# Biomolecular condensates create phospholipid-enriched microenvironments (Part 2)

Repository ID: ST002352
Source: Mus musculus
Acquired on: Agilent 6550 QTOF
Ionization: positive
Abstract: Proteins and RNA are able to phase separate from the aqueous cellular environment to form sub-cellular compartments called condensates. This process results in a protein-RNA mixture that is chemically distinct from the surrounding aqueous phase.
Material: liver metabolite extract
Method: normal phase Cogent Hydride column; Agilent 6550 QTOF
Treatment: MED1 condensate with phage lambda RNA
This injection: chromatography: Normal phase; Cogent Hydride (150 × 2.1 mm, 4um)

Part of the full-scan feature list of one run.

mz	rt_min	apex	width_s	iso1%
780.6	8.97	1.3e5	8	49
860.5	8.97	1.1e5	9	50
309.1	9.00	8.6e5	6	13
343.3	9.00	1.1e5	9	-
784.6	9.05	2.1e5	11	44
862.6	9.05	5.0e4	11	-
206.1	9.05	4.1e4	10	-
306.1	9.05	3.7e4	25	-
786.6	9.07	1.8e5	9	45
864.6	9.07	4.3e4	9	-
560.1	9.10	1.9e5	18	19
380.1	9.10	7.8e4	8	-
233.1	9.10	7.4e4	12	-
264.1	9.12	1.4e6	11	10
234.1	9.12	1.7e5	13	-
756.6	9.12	8.6e4	10	48
758.6	9.13	7.9e5	9	46
190.1	9.13	2.0e5	9	-
836.5	9.13	1.6e5	9	49
131.0	9.13	8.1e4	14	-
130.1	9.13	7.9e4	9	-
148.1	9.15	1.6e5	9	-
631.1	9.15	4.3e4	10	-
280.1	9.17	2.0e5	19	13
262.1	9.17	9.0e4	19	-
732.6	9.18	3.8e4	7	-
282.1	9.20	6.5e4	21	-
180.1	9.22	2.1e5	9	-
148.1	9.22	4.6e4	8	-
134.0	9.23	3.6e5	9	-
88.0	9.23	1.0e5	9	-
317.1	9.23	4.9e4	87	-
272.1	9.23	3.9e4	5	-
205.1	9.27	6.3e4	11	-
131.1	9.28	6.0e4	40	-
118.1	9.30	2.2e6	8	5
72.1	9.30	3.2e5	9	-
348.1	9.30	1.9e5	6	15
231.1	9.30	9.6e4	9	-
368.1	9.30	7.8e4	8	-
532.3	9.30	3.7e4	11	-
187.1	9.33	1.2e5	14	-
251.1	9.35	2.0e5	7	-
355.0	9.35	1.6e5	8	-
357.0	9.35	9.0e4	8	27
378.1	9.35	6.2e4	10	-
359.0	9.35	6.1e4	8	-
470.1	9.42	1.2e6	10	19
220.1	9.42	4.9e5	12	9
114.1	9.42	3.4e5	8	6
321.1	9.42	1.1e5	17	-
310.1	9.43	2.3e5	16	14
349.0	9.45	6.4e5	15	14
351.0	9.45	2.7e5	15	16
641.1	9.45	5.0e4	19	-
697.0	9.46	7.6e4	14	39
261.1	9.48	7.4e4	8	-
699.0	9.48	6.3e4	15	33
224.1	9.48	4.0e4	84	-
371.1	9.53	2.4e5	21	17
89.1	9.53	7.1e4	73	-
176.1	9.56	3.4e4	53	-
366.1	9.58	7.5e4	6	-
159.1	9.60	4.8e4	11	-
120.1	9.63	8.7e5	6	5
102.1	9.63	1.3e5	7	-
74.1	9.63	5.9e4	6	-
307.1	9.70	2.4e7	22	-
385.1	9.70	2.7e5	20	18
174.1	9.70	1.7e5	18	-
350.1	9.71	3.4e4	4	-
308.1	9.75	5.0e6	14	16
261.1	9.75	6.8e4	18	-
203.1	9.75	4.7e4	7	-
291.1	9.76	2.7e5	14	-
365.2	9.76	5.1e4	8	-
329.1	9.78	4.6e5	13	13
615.2	9.78	2.0e5	8	27
345.1	9.78	3.7e4	6	-
308.1	9.80	7.3e6	9	11
179.0	9.80	3.5e4	6	-
322.1	9.80	3.5e4	5	-
386.1	9.85	4.4e4	12	-
263.1	9.86	1.6e5	9	-
89.1	9.88	3.4e4	12	-
210.1	9.90	4.1e4	7	-
118.1	9.91	6.2e4	31	-
148.1	9.93	1.7e6	7	6
205.1	9.93	2.5e5	8	-
130.1	9.93	2.3e5	7	-
290.3	9.93	1.7e5	15	19
84.0	9.93	9.6e4	7	-
102.1	9.93	5.9e4	7	-
293.1	9.95	1.0e7	8	-
295.1	9.95	1.9e5	8	-
315.1	9.95	1.3e5	9	-
641.1	9.95	3.4e4	5	-
371.1	9.96	8.1e4	8	-
306.1	9.98	4.6e4	7	-
249.1	9.99	3.6e5	10	11
176.1	9.99	5.7e4	5	-
203.1	10.03	8.7e4	11	-
370.1	10.04	1.4e5	14	-
292.1	10.06	2.2e7	14	-
159.1	10.08	1.1e5	15	-
246.1	10.08	8.6e4	12	-
349.1	10.09	4.8e5	5	8
188.1	10.09	1.5e5	11	-
186.1	10.09	5.9e4	11	-
314.1	10.11	1.7e5	14	-
350.1	10.13	7.4e4	8	-
636.1	10.14	1.4e5	7	-
234.1	10.14	8.5e4	13	-
90.1	10.16	5.7e5	8	-
217.1	10.16	4.4e5	7	11
44.0	10.16	1.7e5	8	-
345.0	10.16	9.3e4	7	-
346.0	10.18	2.5e5	7	-
637.1	10.18	1.5e5	7	-
252.1	10.19	4.0e4	8	-
638.1	10.23	1.9e5	7	23
443.2	10.23	5.3e4	6	-
262.2	10.23	3.4e4	9	-
127.1	10.29	3.7e5	8	-
143.1	10.31	7.1e4	34	-
607.2	10.39	6.2e5	6	38
315.1	10.39	2.4e5	5	-
899.2	10.39	7.5e4	6	-
147.1	10.47	4.9e5	10	6
130.1	10.47	1.9e5	10	-
247.1	10.49	1.1e5	73	-
233.1	10.52	5.8e4	32	-
664.1	10.54	4.1e5	9	26
332.6	10.54	9.3e4	8	-
520.3	10.54	7.7e4	9	-
189.1	10.56	2.0e5	33	-
360.4	10.56	1.1e5	9	-
568.3	10.57	7.6e4	8	-
162.1	10.57	5.3e4	8	-
307.1	10.61	4.2e6	14	12
187.1	10.61	9.3e4	17	-
217.1	10.61	6.3e4	10	-
118.1	10.61	4.6e4	12	-
351.2	10.61	4.0e4	33	-
371.1	10.62	1.7e5	17	16
159.1	10.62	4.4e4	14	-
385.1	10.62	3.9e4	13	-
544.3	10.64	9.6e4	9	35
602.3	10.64	4.5e4	5	-
222.1	10.64	3.9e4	10	-
426.4	10.64	3.6e4	5	-
524.4	10.66	3.5e5	8	27
180.1	10.66	5.6e4	6	-
235.1	10.67	1.7e5	10	-
198.1	10.67	6.7e4	5	-
332.3	10.69	1.1e6	8	24
230.1	10.71	3.7e5	8	13
234.1	10.71	2.8e5	9	-
522.4	10.71	1.2e5	8	27
520.3	10.77	7.9e4	9	-
304.3	10.80	1.2e6	7	22
496.3	10.80	2.1e5	9	27
331.0	10.84	6.6e4	15	-
624.1	10.84	5.0e4	14	-
916.2	10.86	4.6e4	13	-
116.1	10.87	7.5e4	9	-
242.3	10.94	4.1e4	6	-
274.3	10.95	9.5e4	5	-
160.1	10.97	4.7e5	68	-
293.1	11.00	2.4e7	87	24
915.2	11.09	1.9e5	6	36
623.1	11.10	3.5e5	9	23
331.0	11.10	1.6e5	13	-
857.2	11.12	8.7e4	6	-
217.1	11.12	5.8e4	13	-
235.1	11.14	8.8e6	8	8
130.2	11.17	5.2e4	6	-
185.2	11.19	7.9e4	9	-
153.1	11.19	4.7e4	9	-
132.1	11.20	1.3e6	7	5
233.1	11.25	4.8e4	23	-
222.1	11.25	3.9e4	27	-
348.1	11.27	5.8e5	10	13
139.1	11.27	1.2e5	12	-
141.1	11.29	3.9e4	5	-
189.1	11.30	1.8e5	23	-
235.2	11.32	6.2e5	10	16
104.1	11.32	2.8e5	9	-
171.1	11.32	7.3e4	11	-
143.1	11.32	6.4e4	28	-
307.1	11.34	2.3e6	18	12
254.2	11.34	7.4e4	9	-
145.1	11.37	3.7e4	8	-
249.1	11.40	1.1e6	8	11
240.2	11.40	8.4e4	9	-
125.1	11.40	7.1e4	10	-
187.1	11.43	5.5e6	8	7
210.1	11.47	8.8e5	8	10
125.1	11.48	1.6e5	6	-
157.1	11.48	6.5e4	12	-
127.1	11.48	5.4e4	8	-
201.1	11.48	4.8e4	15	-
226.2	11.50	3.6e5	9	16
122.1	11.50	3.3e5	9	6
352.1	11.52	6.0e5	8	14
60.1	11.52	1.6e5	8	-
366.2	11.52	5.3e4	7	-
239.2	11.52	3.8e4	7	-
613.2	11.53	4.0e5	11	25
166.1	11.55	5.5e4	7	-
196.1	11.55	3.6e4	10	-
143.1	11.57	4.3e5	8	8
288.2	11.57	1.7e5	7	17
308.1	11.57	1.3e5	7	-
177.1	11.57	1.1e5	8	-
138.1	11.58	1.8e5	8	-
212.2	11.58	1.5e5	7	15
124.1	11.60	7.0e5	7	-
111.1	11.60	2.3e5	9	-
102.1	11.63	2.8e5	7	-
190.2	11.63	1.3e5	6	-
97.1	11.63	6.9e4	9	-
139.1	11.65	5.1e4	7	-
216.1	11.65	4.8e4	8	-
118.1	11.71	1.5e7	14	5
176.1	11.71	2.6e6	12	8
315.1	11.71	3.0e5	11	12
122.1	11.71	9.9e4	7	-
225.1	11.73	4.4e4	4	-
351.2	11.75	1.6e6	75	-
198.2	11.75	3.7e4	16	-
337.9	11.85	5.6e4	9	-
59.1	11.88	2.4e5	118	-
191.1	11.88	1.2e5	7	-
367.1	11.91	3.0e5	73	8
921.2	11.91	3.6e4	33	36
115.1	11.93	3.8e4	9	-
277.1	11.98	6.5e4	8	-
205.1	12.01	4.7e4	8	-
158.1	12.05	3.6e5	11	10
216.2	12.05	3.9e4	10	-
144.1	12.08	1.0e6	10	7
156.1	12.08	1.1e5	9	-
202.2	12.08	1.1e5	10	-
138.1	12.10	1.1e5	10	-
260.2	12.11	5.4e5	9	15
191.1	12.23	2.6e5	8	8
143.1	12.24	4.7e4	16	-
247.2	12.51	6.0e4	5	-
177.1	12.57	1.5e6	8	6
102.1	12.57	3.5e4	8	-
246.2	12.59	1.8e5	15	-
173.1	12.59	1.1e5	48	-
365.2	12.61	1.1e5	112	-
247.2	12.66	1.2e5	18	15
205.1	12.69	1.8e5	8	-
186.1	12.76	1.3e5	11	-
248.1	12.89	6.9e4	8	-
232.2	13.12	2.1e6	10	11
129.1	13.12	1.1e6	16	6
276.2	13.14	5.0e4	10	-
309.1	13.37	6.1e4	47	-
489.1	13.45	5.4e4	8	-
224.1	13.67	5.3e5	22	14
306.2	13.72	1.0e5	10	-
261.1	13.77	2.8e5	8	16
262.1	13.77	6.7e4	9	-
218.1	13.80	4.5e5	11	13
194.1	13.83	4.5e4	18	-
276.1	13.87	1.3e5	9	-
290.2	13.87	5.0e4	8	-
118.1	13.95	4.1e5	14	-
276.2	13.96	4.1e4	9	-
249.1	14.28	3.7e4	263	-
248.1	14.31	4.6e5	11	12
371.1	14.31	1.6e5	294	-
385.1	14.33	3.6e4	225	-
204.1	14.49	3.6e6	11	9
141.1	14.68	2.2e5	16	-
131.1	14.76	3.7e4	194	-
189.1	14.81	3.1e5	217	9
162.1	15.14	5.3e6	11	7
147.1	15.26	6.8e4	17	-
258.1	15.32	2.8e6	11	9
336.1	15.32	3.4e5	11	14
362.1	15.32	8.2e4	11	-
307.1	16.38	5.6e6	325	-
119.1	16.46	3.9e4	25	-
309.1	16.48	1.2e5	306	-
247.1	16.53	1.1e5	302	-
235.1	16.83	3.3e5	286	-
294.1	17.36	3.7e6	336	16
132.1	17.36	1.1e5	328	-
296.1	17.42	6.3e4	339	-
160.1	17.47	3.0e5	333	-
930.2	17.64	4.5e4	58	-
347.0	17.75	4.0e4	42	-
346.0	17.82	2.9e5	49	-
638.1	17.82	5.8e4	56	-
146.1	18.22	6.5e4	17	-
133.1	18.36	1.0e5	22	-
147.1	18.40	1.2e5	25	-
309.1	18.53	7.9e4	4	-
317.1	18.71	1.0e5	11	-
367.1	19.08	1.8e5	186	-
330.1	19.13	1.3e5	88	-
329.1	19.27	1.1e6	84	-
337.1	19.27	4.7e4	50	-
160.1	19.36	3.2e5	21	9
315.1	19.44	1.0e7	101	10
314.1	19.47	2.3e5	81	-
184.1	19.67	1.1e5	17	-
317.1	20.76	7.2e4	12	-
317.1	20.93	6.6e4	11	-
309.1	20.98	8.2e4	106	-
317.1	21.14	5.5e4	5	-
309.1	21.19	8.6e4	15	-
59.1	22.02	2.8e5	465	-
351.2	22.10	2.0e6	179	15
353.2	22.42	5.0e4	181	-
177.1	22.95	3.5e4	110	-
513.9	23.01	4.3e4	237	-
328.0	23.10	8.0e4	172	-
313.0	23.21	6.9e4	181	-
315.0	23.21	5.3e4	176	-
318.9	23.21	3.7e4	267	-
314.0	23.31	2.7e5	189	-
350.2	23.46	6.2e4	202	-
366.2	23.54	7.9e4	271	-
365.2	23.61	4.7e5	276	-
235.1	23.72	3.1e5	126	-
309.1	23.96	1.7e5	177	-
294.1	23.97	5.0e5	12	-
358.0	24.04	5.2e4	226	25
236.0	24.04	5.2e4	162	-
292.1	24.05	1.1e6	158	-
174.1	24.25	4.3e4	180	-
307.1	24.30	8.0e6	179	12
329.1	24.55	2.3e5	102	-
293.1	24.65	9.9e6	38	-
235.1	24.85	2.1e5	66	-
293.1	25.23	1.1e7	97	11
329.1	25.88	3.9e5	106	13
314.1	25.88	8.7e4	198	-
317.1	25.88	4.4e4	44	-
315.1	25.91	2.2e6	45	-
317.1	25.92	4.7e4	7	-
317.1	26.04	4.7e4	7	-
315.1	26.14	2.2e6	28	11
117.1	26.47	3.8e4	6	-
111.1	26.49	5.7e4	4	-
170.1	26.54	2.6e6	8	8
111.1	26.54	1.2e5	6	9
198.2	26.54	5.9e4	8	19
147.1	26.55	4.2e4	6	-
136.9	26.57	4.4e5	4	3
234.9	26.57	2.7e5	4	12
332.9	26.57	2.7e5	4	7
208.1	26.57	2.4e5	4	10
39.0	26.57	1.6e5	4	-
369.0	26.57	1.4e5	10	12
134.1	26.57	1.4e5	5	-
236.2	26.57	1.1e5	3	17
265.2	26.57	9.7e4	6	10
233.1	26.57	9.0e4	4	3
334.9	26.57	8.1e4	4	-
407.0	26.57	7.8e4	6	11
184.1	26.57	7.3e4	4	14
528.8	26.57	7.2e4	4	-
178.1	26.57	6.5e4	5	15
626.8	26.57	5.7e4	4	-
444.9	26.57	4.7e4	5	12
430.9	26.57	4.6e4	4	-
235.1	26.57	3.7e4	4	-
265.1	26.57	3.6e4	4	27
482.9	26.57	3.3e4	4	-
104.1	26.59	1.7e6	4	5
156.1	26.59	8.2e4	9	10
115.1	26.59	6.1e4	5	-
102.1	26.59	4.6e4	3	-
345.1	26.59	4.5e4	11	-
148.1	26.60	6.5e4	11	-
184.1	26.60	5.4e4	8	19
111.1	26.65	4.6e4	6	-
117.1	26.67	6.5e4	7	-
176.1	26.67	4.1e4	11	14
59.1	26.68	3.1e5	10	3
365.2	26.73	2.7e5	7	16
661.1	26.73	7.0e4	26	22
351.2	26.75	5.9e5	9	15
331.1	26.77	1.6e6	33	12
330.1	26.77	9.1e4	23	-
345.1	26.79	3.8e5	33	14
645.1	26.90	4.1e4	64	-
330.1	27.21	5.3e4	75	-
